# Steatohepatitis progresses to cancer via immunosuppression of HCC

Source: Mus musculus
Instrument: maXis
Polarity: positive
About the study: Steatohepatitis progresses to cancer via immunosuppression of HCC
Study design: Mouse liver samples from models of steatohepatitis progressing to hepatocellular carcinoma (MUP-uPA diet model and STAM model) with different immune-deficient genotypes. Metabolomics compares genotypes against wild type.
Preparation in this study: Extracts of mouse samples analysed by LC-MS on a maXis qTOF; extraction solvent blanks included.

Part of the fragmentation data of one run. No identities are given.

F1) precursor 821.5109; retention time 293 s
mz = [333.2635, 279.2310, 297.2430, 334.2685, 315.2547, 261.2210, 280.2348, 355.2630, 243.2130, 298.2497, 223.1688, 187.1473, 281.2370, 185.1357, 316.2554, 196.1444, 95.0820, 724.5628]
intensity = [100, 63, 43, 20, 9, 8, 8, 5, 4, 4, 4, 4, 4, 3, 3, 3, 3, 3]

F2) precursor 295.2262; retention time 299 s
mz = [277.2178, 189.1108, 232.1341, 278.2155, 171.0958, 224.0609, 147.1132, 151.1131, 193.0391, 206.0874, 267.1460, 224.1079, 84.0794, 179.1362, 218.1030, 250.1803, 109.0621, 137.1302]
intensity = [100, 26, 24, 24, 21, 21, 19, 17, 17, 16, 16, 16, 15, 14, 14, 14, 13, 13]

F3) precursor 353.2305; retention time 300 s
mz = [353.2289, 322.1838, 322.6909, 351.2140, 281.1525, 247.1706, 263.1478, 195.0644, 159.1224, 183.1117, 248.1467, 131.0828, 162.0854, 233.1743, 341.7073, 232.1470, 297.1297, 124.1016]
intensity = [100, 21, 20, 17, 9, 9, 8, 8, 7, 7, 7, 6, 6, 6, 6, 6, 6, 5]

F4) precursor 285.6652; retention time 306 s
mz = [224.1247, 272.1545, 233.1309, 251.1416, 260.1466, 242.1381, 215.1170, 206.1170, 263.1523, 196.0904, 191.1093, 85.0620, 203.0619, 271.1219, 218.1255, 173.0926, 183.0836, 274.1552]
intensity = [100, 86, 82, 77, 61, 45, 33, 29, 26, 19, 17, 15, 13, 12, 12, 12, 11, 11]

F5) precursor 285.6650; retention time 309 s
mz = [215.1197, 233.1315, 224.1257, 272.1584, 206.1125, 260.1465, 274.1561, 242.1341, 263.1545, 251.1399, 254.1466, 218.1242, 205.1007, 255.1013, 169.0769, 252.1405, 187.1079, 200.1139]
intensity = [100, 95, 84, 75, 61, 58, 47, 44, 42, 37, 36, 23, 20, 18, 18, 18, 18, 17]

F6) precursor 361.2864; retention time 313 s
mz = [361.2835, 359.2599, 344.2631, 161.0943, 227.1803, 341.2502, 207.0534, 245.1920, 359.2123, 339.2304, 145.1003, 345.2589, 119.0830, 159.1173, 213.1292, 151.0648, 239.1768, 203.1063]
intensity = [100, 17, 15, 13, 12, 12, 9, 8, 8, 8, 8, 8, 7, 7, 7, 7, 7, 7]

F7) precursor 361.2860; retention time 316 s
mz = [361.2845, 359.3258, 324.2876, 341.3123, 325.2935, 245.1895, 344.2511, 345.2944, 359.2703, 109.0991, 257.1492, 189.1226, 290.2088, 348.2812, 159.1135, 207.2128, 344.2859, 273.1800]
intensity = [100, 92, 52, 25, 14, 11, 10, 9, 8, 8, 8, 8, 8, 7, 7, 7, 7, 7]

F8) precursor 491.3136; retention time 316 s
mz = [491.3117, 473.3040, 489.3215, 255.1749, 453.3011, 471.3085, 327.1975, 149.1315, 273.1825, 183.1857, 276.1589, 465.2534, 474.2992, 447.2421, 147.1184, 425.3062, 443.3254, 201.1269]
intensity = [100, 49, 18, 14, 13, 13, 12, 9, 8, 8, 8, 8, 8, 7, 7, 7, 7, 7]

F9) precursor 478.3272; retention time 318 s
mz = [478.3260, 177.1612, 476.3172, 433.3266, 110.0696, 285.9679, 184.0704, 173.1358, 156.0741, 461.2603, 432.3160, 290.2124, 311.1670, 475.2369, 434.3270, 125.0921, 125.0566, 458.3337]
intensity = [100, 18, 16, 15, 14, 14, 12, 12, 11, 11, 10, 10, 9, 9, 8, 8, 8, 8]

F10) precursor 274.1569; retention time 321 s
mz = [224.1252, 215.1159, 227.1251, 233.1310, 255.1613, 272.1654, 113.9622, 260.1423, 154.9901, 235.1192, 153.1284, 131.0806, 200.1018, 98.0551, 206.1177, 258.9939, 91.0522, 119.0815]
intensity = [100, 89, 89, 87, 85, 78, 59, 56, 55, 55, 52, 48, 42, 40, 39, 36, 35, 35]

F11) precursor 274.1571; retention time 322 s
mz = [233.1268, 224.1213, 215.1289, 272.1487, 113.9608, 93.0682, 154.9915, 200.1112, 216.1160, 181.1310, 195.1399, 209.1129, 175.0996, 200.0459, 133.1020, 138.0983, 192.0849, 260.1430]
intensity = [100, 70, 42, 42, 36, 29, 28, 27, 27, 26, 24, 24, 24, 23, 22, 22, 22, 22]

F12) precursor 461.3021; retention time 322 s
mz = [461.3003, 337.1756, 274.1440, 393.2402, 130.0839, 405.2368, 208.0946, 377.2432, 84.0774, 443.2945, 338.1748, 394.2410, 342.2072, 275.1477, 291.1734, 459.2742, 255.1701, 292.1581]
intensity = [100, 68, 33, 29, 16, 10, 8, 8, 7, 7, 6, 6, 6, 6, 5, 5, 5, 4]

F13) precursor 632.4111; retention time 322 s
mz = [632.4170, 355.2653, 465.2514, 447.2446, 448.2421, 429.2281, 605.3936, 630.3774, 374.2828, 373.2775, 605.8991, 606.2958, 624.4159, 492.2191, 506.3239, 463.2343, 428.2734, 630.4196]
intensity = [100, 25, 21, 19, 11, 10, 7, 7, 6, 6, 6, 6, 6, 5, 5, 5, 5, 5]

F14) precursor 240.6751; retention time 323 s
mz = [156.0759, 129.0389, 95.0885, 155.1001, 130.0888, 182.0654, 203.7997, 186.1075, 198.8990, 105.0679, 137.0511, 222.1315, 112.9861, 139.0484, 113.9594, 83.0828, 142.1165, 218.1521]
intensity = [100, 21, 18, 18, 17, 16, 16, 15, 15, 15, 13, 13, 13, 12, 12, 11, 11, 11]

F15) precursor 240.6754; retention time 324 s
mz = [218.1532, 156.0741, 110.0689, 209.1587, 232.1265, 200.9734, 158.9428, 169.1155, 121.0401, 183.0703, 221.1895, 130.9858, 222.1547, 135.1183, 145.0861, 181.0710, 221.1525, 97.0979]
intensity = [100, 96, 82, 40, 32, 28, 25, 25, 25, 23, 23, 21, 21, 20, 20, 19, 18, 17]

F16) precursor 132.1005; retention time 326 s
mz = [86.0931, 132.0989]
intensity = [100, 67]

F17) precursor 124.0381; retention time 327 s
mz = [124.0378, 113.9716, 84.9576, 80.0458, 102.9680]
intensity = [100, 5, 4, 3, 3]

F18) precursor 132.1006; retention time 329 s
mz = [86.0938, 132.1009, 98.0169, 122.0176]
intensity = [100, 90, 9, 5]

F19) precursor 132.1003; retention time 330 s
mz = [132.1010, 86.0937, 121.9652, 104.0060, 87.0462, 108.0058, 110.0151, 122.0168, 86.0554, 113.9609]
intensity = [100, 47, 15, 13, 12, 12, 7, 7, 7, 7]

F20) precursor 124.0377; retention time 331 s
mz = [124.0376, 106.0638, 113.9597]
intensity = [100, 4, 2]

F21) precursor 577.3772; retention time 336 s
mz = [450.1519, 207.1719, 437.3448, 455.3454, 425.3400, 473.3653, 575.3209, 201.1627, 574.2911, 575.2437, 249.1841, 559.3467, 565.3189, 438.3445, 159.1207, 245.1870, 133.1010, 121.0976]
intensity = [100, 85, 66, 61, 53, 49, 43, 41, 39, 37, 33, 27, 27, 26, 24, 24, 23, 23]

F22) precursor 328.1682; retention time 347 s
mz = [303.6884, 315.1936, 316.6571, 95.0837, 325.6620, 295.1965, 315.6995, 294.6823, 305.1521, 309.1859, 280.1554, 211.1495, 260.2213, 326.1764, 282.1755, 304.1806, 111.0831, 253.1620]
intensity = [100, 97, 62, 32, 29, 25, 25, 25, 24, 22, 20, 19, 19, 19, 19, 19, 18, 18]

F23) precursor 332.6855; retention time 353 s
mz = [280.1516, 321.1779, 271.1476, 262.1403, 321.6825, 309.6688, 293.1112, 322.1750, 239.0570, 248.1461, 266.1534, 310.1753, 175.1055, 299.1553, 277.2178, 289.1581, 135.1163, 171.1137]
intensity = [100, 65, 60, 47, 35, 30, 25, 18, 17, 16, 15, 12, 12, 12, 11, 10, 10, 10]

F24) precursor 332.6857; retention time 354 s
mz = [321.1797, 280.1515, 321.6774, 309.6640, 271.1501, 262.1395, 107.0872, 289.1518, 312.1497, 279.1481, 253.1385, 124.9876, 281.1610, 299.1665, 165.0881, 281.2507, 311.1620, 272.1537]
intensity = [100, 64, 53, 36, 20, 20, 19, 16, 15, 15, 14, 14, 13, 13, 11, 11, 11, 11]

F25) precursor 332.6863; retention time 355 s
mz = [321.1764, 309.6697, 271.1466, 310.1799, 321.6763, 289.1519, 95.0826, 310.6655, 262.1423, 331.0816, 325.7040, 279.1440, 196.1413, 332.6819, 161.1297, 281.1601, 145.0957, 147.0774]
intensity = [100, 97, 69, 50, 45, 34, 26, 26, 25, 23, 22, 21, 21, 20, 19, 19, 18, 18]

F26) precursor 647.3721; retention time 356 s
mz = [647.3704, 423.3212, 179.0493, 441.3330, 554.3247, 572.3453, 424.3261, 189.1613, 645.3607, 644.4078, 629.3481, 133.0992, 645.3141, 193.1519, 162.0171, 645.4569, 187.1486, 159.1207]
intensity = [100, 29, 25, 20, 19, 17, 17, 12, 12, 12, 11, 11, 10, 10, 9, 9, 9, 9]

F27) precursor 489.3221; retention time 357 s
mz = [489.3242, 471.3136, 453.3063, 233.1533, 425.3075, 119.0849, 487.3311, 157.0994, 159.1167, 187.1467, 435.2870, 486.3304, 171.1158, 173.1298, 145.1020, 191.1795, 161.1316, 175.1448]
intensity = [100, 97, 78, 74, 70, 67, 66, 60, 59, 57, 55, 54, 52, 51, 49, 48, 48, 46]

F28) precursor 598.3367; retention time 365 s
mz = [208.0597, 162.0542, 190.0488, 598.3380, 209.0627, 163.0569, 146.0589, 355.2688, 596.3036, 575.2840, 457.3693, 191.0517, 210.0645, 596.3664, 373.2702, 580.3256, 164.0609, 279.1630]
intensity = [100, 97, 37, 20, 12, 11, 10, 7, 6, 6, 5, 5, 5, 4, 4, 4, 4, 3]

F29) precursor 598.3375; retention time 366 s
mz = [208.0584, 162.0537, 190.0482, 146.0593, 598.3371, 575.2943, 596.2812, 163.0554, 565.3085, 457.2408, 373.2882, 580.3226, 191.0541, 209.0634, 335.2555, 355.2695, 177.1552, 533.2541]
intensity = [100, 72, 30, 15, 11, 6, 6, 6, 6, 6, 5, 5, 5, 4, 4, 3, 3, 3]

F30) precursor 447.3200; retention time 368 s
mz = [447.3195, 444.3412, 271.2131, 147.1189, 416.2320, 307.2309, 445.3236, 155.1079, 431.2449, 413.2111, 412.7125, 289.2221, 410.9224, 121.0980, 135.1181, 311.2871, 445.2410, 194.0975]
intensity = [100, 6, 5, 5, 5, 5, 4, 4, 4, 4, 4, 3, 3, 3, 3, 3, 3, 3]

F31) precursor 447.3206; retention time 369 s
mz = [447.3219, 271.2065, 445.2945, 289.2131, 431.3117, 416.2278, 427.3231, 444.3358, 119.0849, 124.0415, 432.3219, 216.1137, 185.0921, 307.2325, 445.2225, 309.2120, 159.1151, 256.2204]
intensity = [100, 7, 6, 6, 6, 5, 4, 4, 4, 4, 4, 4, 4, 4, 4, 3, 3, 3]

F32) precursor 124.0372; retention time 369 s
mz = [124.0374, 113.9559, 107.0832, 78.0315]
intensity = [100, 3, 3, 2]

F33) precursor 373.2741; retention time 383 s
mz = [355.2654, 357.2800, 145.0973, 337.2485, 201.1531, 323.2586, 215.1768, 325.2633, 371.2114, 175.1466, 358.2750, 235.1690, 241.1841, 356.2683, 155.1070, 160.1231, 185.0969, 131.0831]
intensity = [100, 62, 61, 40, 35, 35, 33, 22, 21, 21, 21, 20, 20, 19, 19, 18, 17, 16]

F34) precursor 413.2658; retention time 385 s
mz = [413.2676, 411.2498, 411.3340, 397.3088, 173.1298, 145.1025, 395.3596, 213.1609, 395.2927, 161.1337, 398.3348, 375.7259, 148.1165, 156.0774, 147.1177, 187.1459, 81.0664, 253.2069]
intensity = [100, 54, 26, 20, 16, 13, 12, 11, 11, 9, 9, 9, 8, 8, 7, 7, 7, 7]

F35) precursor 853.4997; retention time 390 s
mz = [247.0811, 187.0603, 807.9963, 457.3655, 169.0488, 379.1222, 109.0261, 229.0688, 437.2037, 127.0378, 438.1944, 439.3595, 248.0833, 458.3755, 850.0397, 440.3570, 851.4464, 145.0465]
intensity = [100, 57, 46, 43, 33, 32, 30, 25, 25, 25, 20, 18, 13, 13, 11, 10, 9, 9]

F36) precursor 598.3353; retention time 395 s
mz = [208.0623, 162.0528, 355.2598, 190.0489, 356.2653, 598.3429, 209.0662, 335.2566, 299.2585, 575.3325, 595.3636, 562.3188, 189.1626, 208.0219, 596.3630, 157.1016, 595.3125, 163.0522]
intensity = [100, 52, 44, 24, 18, 14, 11, 11, 10, 10, 7, 6, 5, 5, 5, 5, 4, 4]

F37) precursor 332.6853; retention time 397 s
mz = [271.1478, 262.1429, 279.1448, 227.1564, 159.1150, 249.1499, 240.1406, 239.1386, 296.2366, 321.1774, 280.1515, 133.0936, 238.1074, 248.1514, 331.1717, 312.1673, 187.1463, 160.0782]
intensity = [100, 60, 54, 52, 35, 34, 33, 31, 27, 26, 23, 21, 21, 19, 18, 18, 17, 17]

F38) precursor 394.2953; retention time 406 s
mz = [394.2966, 96.0420, 392.3200, 392.2831, 81.0681, 187.1446, 172.0845, 96.0877, 198.0010, 301.2133, 349.1378, 363.7446, 112.0345, 288.2312, 179.1453, 222.0355, 383.2115, 255.1427]
intensity = [100, 23, 3, 2, 2, 1, 1, 1, 1, 1, 1, 1, 1, 1, 1, 1, 1, 1]

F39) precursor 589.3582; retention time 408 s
mz = [387.2369, 167.1055, 185.1165, 351.2171, 149.0959, 125.0953, 369.2279, 203.1266, 571.3493, 107.0832, 121.0993, 388.2394, 273.1343, 297.1689, 113.0579, 97.0985, 168.1097, 186.1198]
intensity = [100, 62, 55, 43, 37, 35, 34, 29, 24, 20, 16, 13, 11, 10, 8, 8, 8, 6]

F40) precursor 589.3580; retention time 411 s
mz = [387.2378, 167.1051, 351.2179, 185.1164, 149.0956, 369.2276, 125.0949, 203.1270, 107.0829, 388.2425, 571.3531, 297.1704, 405.2458, 273.1333, 168.1108, 299.1478, 553.3407, 129.0534]
intensity = [100, 52, 45, 44, 34, 34, 31, 27, 20, 17, 16, 12, 10, 9, 9, 8, 7, 7]

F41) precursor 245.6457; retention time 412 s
mz = [234.1382, 233.1317, 124.0855, 216.1402, 171.0848, 177.1136, 197.1030, 242.1284, 237.1438, 190.0921, 235.0885, 180.0371, 187.1071, 191.1013, 243.1434, 120.0785, 170.0775, 179.1017]
intensity = [100, 62, 26, 24, 22, 21, 20, 19, 19, 18, 18, 17, 16, 16, 15, 15, 15, 15]

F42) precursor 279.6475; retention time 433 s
mz = [240.0995, 184.0701, 136.9285, 181.0272, 104.1051, 154.9398, 95.0826, 109.0996, 81.0686, 198.9630, 241.1033, 192.9693, 162.9476, 253.1376, 90.0591, 156.0823, 153.9385, 108.0864]
intensity = [100, 64, 34, 22, 21, 15, 13, 13, 13, 13, 12, 11, 10, 10, 10, 10, 10, 9]

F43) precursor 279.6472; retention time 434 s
mz = [86.0932, 95.0840, 136.9308, 154.9407, 223.1739, 193.0978, 240.0977, 184.0752, 216.9727, 241.1010, 167.0414, 135.1150, 169.1247, 149.0117, 177.1360, 181.0319, 106.0509, 158.0380]
intensity = [100, 65, 59, 37, 36, 34, 34, 33, 32, 30, 28, 27, 27, 26, 26, 26, 25, 25]

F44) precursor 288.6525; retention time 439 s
mz = [240.0995, 184.0721, 256.0035, 104.1064, 81.0670, 279.1281, 233.0851, 214.9366, 95.0827, 118.9193, 86.0928, 196.9323, 245.9225, 226.0238, 270.9678, 188.1264, 198.9821, 281.9810]
intensity = [100, 59, 54, 54, 47, 40, 39, 38, 33, 30, 28, 26, 24, 21, 20, 18, 18, 17]

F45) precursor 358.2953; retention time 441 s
mz = [340.2860, 358.2964, 280.2651, 262.2514, 322.2744, 341.2874, 298.2737, 323.2833, 102.0561, 245.2247, 263.2394, 281.2668, 342.2873, 95.0815, 105.0679, 304.2636, 356.3153, 133.0943]
intensity = [100, 66, 31, 27, 25, 17, 9, 8, 8, 7, 6, 5, 4, 4, 3, 3, 3, 3]

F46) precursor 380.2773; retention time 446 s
mz = [380.2784, 378.2983, 361.2086, 363.3068, 297.1627, 321.2436, 149.1316, 90.0536, 131.0822, 235.1175, 283.0229, 313.1245, 340.2879, 246.9762, 339.2181, 378.2224, 93.0611, 307.3143]
intensity = [100, 22, 15, 14, 13, 13, 12, 11, 11, 11, 11, 11, 11, 11, 11, 11, 11, 11]

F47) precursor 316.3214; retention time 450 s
mz = [316.3228, 298.3116, 268.2962, 299.3097, 280.3009, 298.2754, 95.0822, 254.2872, 314.3036, 305.6813, 250.0679, 296.2906, 109.0974, 299.2434, 215.9767, 123.1160, 298.2281, 307.2068]
intensity = [100, 73, 18, 16, 13, 10, 9, 8, 8, 6, 5, 5, 5, 5, 5, 4, 4, 4]

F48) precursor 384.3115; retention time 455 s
mz = [384.3123, 340.2869, 102.0531, 262.2551, 280.2624, 322.2754, 341.2889, 130.0836, 95.0830, 366.2994, 263.2538, 323.2780, 298.2728, 382.3098, 100.0725, 245.2222, 85.0243, 97.0967]
intensity = [100, 24, 20, 14, 10, 9, 6, 4, 4, 3, 3, 3, 2, 2, 2, 2, 1, 1]

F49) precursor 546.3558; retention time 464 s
mz = [184.0730, 546.3587, 544.3406, 104.1052, 146.9799, 339.2866, 485.2667, 86.0938, 185.0780, 340.2937, 528.3331, 543.4337, 124.9971, 486.2622, 183.9957, 363.3063, 510.3712, 307.0193]
intensity = [100, 66, 51, 11, 10, 10, 8, 8, 4, 4, 4, 4, 3, 3, 3, 3, 2, 2]

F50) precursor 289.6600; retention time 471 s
mz = [240.0970, 214.9409, 252.9557, 280.1382, 256.0056, 270.9693, 250.2612, 184.0689, 107.0849, 275.7405, 109.1060, 274.0140, 279.1327, 270.1963, 154.9432, 226.9413, 260.1061, 231.9597]
intensity = [100, 49, 49, 43, 43, 36, 32, 32, 31, 28, 26, 24, 24, 24, 23, 23, 22, 21]

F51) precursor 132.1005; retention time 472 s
mz = [86.0933, 132.1007, 121.9603, 113.9582]
intensity = [100, 47, 7, 5]

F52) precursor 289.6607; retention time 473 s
mz = [170.9150, 256.0017, 252.9541, 162.0096, 235.0256, 278.1426, 97.0975, 288.1382, 156.9948, 247.1070, 274.0156, 212.9477, 267.1880, 155.9956, 158.0281, 214.9402, 241.1341, 270.1188]
intensity = [100, 89, 77, 68, 66, 66, 62, 62, 58, 58, 58, 51, 51, 49, 49, 48, 48, 48]

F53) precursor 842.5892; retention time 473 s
mz = [544.3379, 485.2642, 545.3405, 486.2658, 104.1049, 339.2886, 546.3394, 146.9805, 480.3033, 485.2085, 340.2940, 546.3944, 840.5987]
intensity = [100, 40, 32, 12, 8, 7, 6, 4, 2, 1, 1, 1, 1]

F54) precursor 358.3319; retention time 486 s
mz = [358.3344, 325.2816, 279.2336, 119.0860, 310.3143, 137.0584, 107.0467, 352.1888, 133.1005, 322.3139, 95.0833, 223.2337, 338.2812, 216.1252, 328.3073, 149.0992, 323.2678, 189.1036]
intensity = [100, 17, 15, 13, 12, 11, 10, 10, 9, 9, 9, 9, 8, 7, 7, 7, 7, 7]

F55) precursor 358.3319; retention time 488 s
mz = [358.3331, 95.0853, 356.2329, 149.1323, 177.1598, 353.1996, 279.2215, 163.1505, 310.3104, 163.1099, 91.0533, 195.1424, 298.3275, 151.1125, 123.1089, 173.1149, 228.1436, 341.2754]
intensity = [100, 22, 22, 21, 14, 14, 12, 11, 11, 11, 11, 11, 11, 10, 10, 9, 9, 9]

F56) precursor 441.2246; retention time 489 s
mz = [441.2254, 149.0942, 439.3528, 439.3844, 439.3051, 122.1039, 425.3430, 424.3856, 266.2974, 191.1793, 138.0525, 247.2060, 152.0121, 423.3615, 97.0625, 118.0838, 163.1474, 184.0719]
intensity = [100, 7, 5, 5, 4, 3, 3, 3, 3, 3, 3, 3, 3, 3, 3, 3, 3, 3]

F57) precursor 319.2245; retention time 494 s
mz = [319.2254, 317.1781, 305.2585, 137.0586, 136.1180, 213.1064, 121.0997, 191.1803, 202.1062, 251.0013, 282.6916, 307.1867, 154.9910, 118.9143, 172.9478, 267.2106, 277.0887, 284.7798]
intensity = [100, 19, 10, 10, 10, 9, 8, 8, 8, 8, 8, 7, 7, 7, 7, 7, 7, 7]

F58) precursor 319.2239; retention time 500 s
mz = [319.2245, 317.3105, 85.0665, 203.1853, 256.2643, 137.0625, 247.1598, 184.0748, 266.1839, 275.1915, 227.1562, 307.6866, 121.0910, 180.0240, 238.2418, 298.2601, 184.1024, 287.1936]
intensity = [100, 9, 8, 8, 8, 8, 7, 7, 7, 7, 7, 7, 7, 6, 6, 6, 6, 6]

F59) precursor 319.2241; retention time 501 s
mz = [319.2259, 306.1949, 286.6875, 256.2672, 163.1462, 276.9159, 180.0203, 295.6970, 240.1414, 297.6800, 233.1214, 317.0540, 317.0800, 121.0822, 201.1090, 314.0241, 212.1681, 218.1190]
intensity = [100, 14, 11, 8, 7, 6, 6, 6, 6, 6, 6, 6, 6, 5, 5, 5, 5, 5]

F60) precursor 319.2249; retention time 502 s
mz = [319.2238, 306.1975, 265.1681, 304.1914, 306.6920, 119.0818, 286.1724, 120.0881, 139.9853, 146.1043, 300.1855, 256.1592, 258.8250, 93.0638, 151.1442, 300.2680, 307.1637, 117.0689]
intensity = [100, 25, 14, 11, 11, 10, 10, 10, 9, 9, 9, 8, 8, 8, 8, 7, 7, 7]

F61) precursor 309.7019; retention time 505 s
mz = [298.1905, 239.1584, 299.1959, 248.1589, 307.1967, 307.6990, 240.1639, 213.9550, 267.2692, 299.7046, 296.1852, 298.7013, 269.9796, 188.9192, 215.1805, 265.2616, 269.1272, 286.6855]
intensity = [100, 85, 67, 62, 56, 55, 34, 33, 31, 31, 30, 27, 26, 22, 20, 20, 19, 18]

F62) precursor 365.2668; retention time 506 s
mz = [365.2664, 363.2496, 163.0705, 137.0581, 346.2793, 345.3192, 363.3511, 123.0418, 177.0095, 310.3801, 322.0934, 95.0792, 242.2509, 149.1042, 154.0706, 363.6536, 139.0368, 345.2757]
intensity = [100, 76, 3, 2, 2, 2, 2, 1, 1, 1, 1, 1, 1, 1, 1, 1, 1, 1]

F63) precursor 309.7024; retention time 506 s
mz = [298.1938, 298.6941, 286.6846, 299.2006, 136.9342, 248.1633, 206.9360, 287.1871, 170.9107, 213.9527, 133.1015, 97.0990, 231.1637, 297.1870, 188.9229, 307.1998, 290.1460, 267.2679]
intensity = [100, 59, 34, 32, 25, 25, 22, 21, 21, 20, 20, 20, 20, 19, 17, 16, 15, 15]

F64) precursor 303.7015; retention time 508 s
mz = [292.1916, 292.6968, 280.6881, 281.1917, 299.6713, 154.9414, 285.2076, 233.1537, 293.1978, 291.1711, 289.6908, 260.1725, 161.1334, 105.0685, 285.2429, 172.9494, 81.0690, 149.1310]
intensity = [100, 60, 34, 27, 21, 18, 17, 16, 16, 15, 15, 14, 12, 12, 11, 10, 10, 10]

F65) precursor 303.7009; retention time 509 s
mz = [292.6953, 292.1944, 301.1961, 291.1682, 299.6793, 282.1692, 251.1598, 272.1862, 187.1464, 293.1937, 109.1016, 137.1288, 198.9651, 260.1807, 289.6866, 184.0702, 303.6995, 157.0864]
intensity = [100, 98, 29, 24, 21, 20, 20, 19, 19, 18, 17, 15, 15, 14, 13, 13, 11, 11]

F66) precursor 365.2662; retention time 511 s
mz = [365.2661, 363.2498, 339.2252, 363.3396, 123.0421, 124.0454, 350.3029, 343.8005, 211.2039, 259.1198, 263.1504, 304.1988, 184.0658, 277.0449, 362.2622, 329.1124, 119.0137, 317.1920]
intensity = [100, 28, 2, 1, 1, 1, 1, 1, 1, 1, 1, 1, 1, 1, 1, 1, 1, 1]

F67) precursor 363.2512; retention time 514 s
mz = [363.2495, 361.2413, 123.0779, 292.1224, 223.1269, 361.3293, 356.6609, 209.9554, 323.2504, 346.2386, 354.7424, 294.3242, 130.0857, 256.1671, 265.2587, 323.6698, 342.2659, 357.1895]
intensity = [100, 6, 2, 2, 2, 2, 2, 1, 1, 1, 1, 1, 1, 1, 1, 1, 1, 1]

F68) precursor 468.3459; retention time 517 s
mz = [468.3470, 425.3041, 450.3348, 466.3279, 294.3165, 155.0103, 451.3467, 142.0271, 327.3235, 75.0419, 453.3375, 426.3037, 173.0213, 295.3170, 229.0459, 124.0152, 85.0987, 407.2934]
intensity = [100, 35, 20, 15, 8, 7, 6, 6, 6, 5, 5, 4, 3, 3, 3, 2, 2, 2]

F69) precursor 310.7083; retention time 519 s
mz = [299.2007, 240.1638, 292.2640, 299.7024, 308.2086, 231.1575, 308.7088, 249.1712, 97.9872, 296.6996, 264.2666, 123.1139, 288.1967, 213.1657, 238.1456, 300.2027, 308.1806, 267.1835]
intensity = [100, 54, 30, 25, 22, 21, 18, 17, 17, 13, 9, 8, 7, 7, 7, 6, 6, 6]

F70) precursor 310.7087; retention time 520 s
mz = [299.2024, 240.1647, 299.7043, 292.2584, 308.2083, 249.1663, 231.1585, 296.6963, 300.2044, 308.7060, 293.2705, 231.1384, 298.1844, 301.6972, 119.0827, 198.1158, 247.1533, 301.1994]
intensity = [100, 48, 34, 25, 19, 19, 19, 13, 12, 10, 10, 9, 9, 8, 8, 7, 7, 7]

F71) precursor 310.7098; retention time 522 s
mz = [292.2643, 299.2007, 297.1863, 306.1912, 308.2076, 240.1638, 109.0992, 231.1570, 300.2022, 299.7021, 95.0831, 267.2870, 298.1910, 293.2661, 297.6954, 267.1592, 296.6972, 238.2697]
intensity = [100, 74, 44, 39, 31, 23, 22, 18, 17, 16, 16, 15, 15, 14, 13, 13, 12, 11]

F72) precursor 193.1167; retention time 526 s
mz = [135.0438, 107.9565, 187.9717, 83.0803, 121.0414, 125.0990, 120.0738, 164.9842, 170.1378, 175.0410, 167.0771, 149.0098, 146.9728, 134.9690, 151.9252]
intensity = [100, 78, 76, 73, 68, 68, 63, 63, 61, 61, 59, 49, 44, 37, 37]

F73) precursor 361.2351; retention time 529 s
mz = [361.2314, 119.0841, 321.2385, 359.2160, 85.0984, 123.0431, 129.0854, 338.7131, 108.0873, 293.2849, 315.1658, 356.1574, 311.3123, 159.0933, 179.1154, 271.1609, 311.1699, 266.0780]
intensity = [100, 35, 15, 12, 10, 8, 8, 7, 6, 6, 6, 6, 6, 6, 5, 5, 5, 5]

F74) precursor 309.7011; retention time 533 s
mz = [298.1935, 298.6958, 239.1566, 307.1980, 295.6912, 97.9885, 230.1524, 266.1715, 121.1006, 248.1582, 299.6967, 257.1702, 163.1140, 173.1295, 213.1278, 214.1710, 290.1895, 307.7059]
intensity = [100, 46, 42, 38, 23, 14, 13, 13, 11, 10, 10, 8, 8, 7, 7, 7, 6, 6]
